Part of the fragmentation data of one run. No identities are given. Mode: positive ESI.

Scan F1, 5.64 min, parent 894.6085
894.5992	100
809.5037	5
807.5291	11
793.5578	2
754.5488	16
503.3885	5
184.0740	16
111.0911	1
111.0519	2

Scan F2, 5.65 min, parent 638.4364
638.4432	40
621.3103	100
565.2540	10
565.2308	3
509.1850	12
509.1665	4
453.1245	3
335.1867	6
279.1228	3
271.2036	2
223.0499	4
88.1133	8

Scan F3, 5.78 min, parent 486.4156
486.4133	100
469.4172	12
469.3854	80
353.3477	2
353.3080	36
253.2896	32
199.0996	12
197.2232	7
183.2089	6
169.2010	3
169.1912	5
155.1763	2
127.1497	3
113.1318	3
101.0219	5
99.1161	2
99.0809	2
85.1042	6
71.0872	6
57.0704	2

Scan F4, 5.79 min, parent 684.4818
684.4857	29
667.4618	100
667.4232	5
543.5046	6
119.0852	31

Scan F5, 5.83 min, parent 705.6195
703.3299	3
687.5706	8
186.0776	19
185.0762	41
184.0733	100
124.9999	3

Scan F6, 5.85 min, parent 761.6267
761.6234	23
703.5760	100
184.0732	19

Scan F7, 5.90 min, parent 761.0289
761.0394	50
703.5762	100
632.9296	3
186.0752	5
185.0762	3
184.0726	25

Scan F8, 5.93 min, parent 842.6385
784.5781	100
783.5787	19
185.0783	2
184.0735	9

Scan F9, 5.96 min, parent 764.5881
725.5683	2
706.5367	82
623.5038	100
337.2734	9
184.0727	21

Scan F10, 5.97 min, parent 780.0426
780.0490	22
778.0901	4
754.5574	3
753.6091	4
753.5766	5
752.5964	4
752.5621	3
751.5824	2
745.4672	3
721.4724	5
720.4699	39
719.4791	3
597.4832	3
596.4813	45
595.4656	8
574.4943	12
573.4863	3
573.4675	2
184.0726	100
146.9848	3

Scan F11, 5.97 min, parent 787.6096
744.4570	2
729.5914	100
727.5692	3
646.4886	5
184.0737	20

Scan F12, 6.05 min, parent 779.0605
779.0684	73
751.5682	100
734.5285	38
733.5763	38
729.5801	75
645.4723	9
595.5128	17
595.4749	42
184.0667	41

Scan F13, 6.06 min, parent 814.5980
806.5691	8
756.5588	100
756.5039	2
673.5256	4
631.5078	2
629.5419	10
184.0743	29

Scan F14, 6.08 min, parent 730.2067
712.5955	2
185.0751	3
184.0740	100

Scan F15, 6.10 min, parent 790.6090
732.5519	100
649.5130	6
369.3501	3
184.0732	18

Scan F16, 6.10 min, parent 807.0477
803.9963	3
185.0758	2
184.0729	100
125.0000	6
86.0977	3

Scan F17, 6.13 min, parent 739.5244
680.4972	100
598.4899	4
556.5040	56
59.0626	4

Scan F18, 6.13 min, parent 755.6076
755.6020	100
737.5917	1
696.4678	2
572.4696	2
184.0717	28

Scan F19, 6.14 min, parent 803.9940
786.5384	7
784.5723	32
783.5921	55
783.5616	31
782.5708	89
745.5024	5
745.4763	14
745.4575	8
621.5117	7
621.4735	13
603.5421	10
603.5231	3
220.1781	3
185.0777	13
184.0732	100

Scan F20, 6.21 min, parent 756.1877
184.0727	100

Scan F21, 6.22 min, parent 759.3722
757.1499	9
497.3421	3
496.3404	2
185.0760	33
184.0732	100
125.0002	7
86.0980	3

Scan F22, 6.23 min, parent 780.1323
760.6073	13
760.5735	54
759.5723	100
758.5710	70
721.4736	35
597.4819	27
575.5168	3
575.4887	6
502.3352	2
185.0762	7
184.0730	48
146.9827	3

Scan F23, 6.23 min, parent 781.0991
761.5566	7
760.5840	9
759.5512	6
758.6176	3
758.5783	13
758.5514	3
722.5135	5
722.4783	28
721.4775	100
598.4952	13
598.4760	7
597.4875	80
575.5011	30
465.2327	4
184.0729	36
146.9838	14

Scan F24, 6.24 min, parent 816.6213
816.6187	22
758.5680	100
184.0723	11

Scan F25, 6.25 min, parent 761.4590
759.1455	5
187.0809	3
186.0780	29
185.0765	42
184.0735	100
125.0000	3

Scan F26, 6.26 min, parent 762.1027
187.0815	5
186.0780	32
185.0768	41
184.0739	100
125.0005	4

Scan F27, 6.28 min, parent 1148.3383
1148.3394	37
781.5599	3
780.5535	100
758.5687	72
721.4743	7
597.4782	3
184.0725	5

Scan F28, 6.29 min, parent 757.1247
185.0773	8
184.0743	100
124.9991	3

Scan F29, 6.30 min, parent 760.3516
758.1430	4
186.0772	11
185.0754	31
184.0727	100
124.9992	3

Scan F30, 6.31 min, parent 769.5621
758.5685	14
752.5516	8
580.5353	100
579.5316	13
184.0726	7

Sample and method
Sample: run type: pooled QC
Title: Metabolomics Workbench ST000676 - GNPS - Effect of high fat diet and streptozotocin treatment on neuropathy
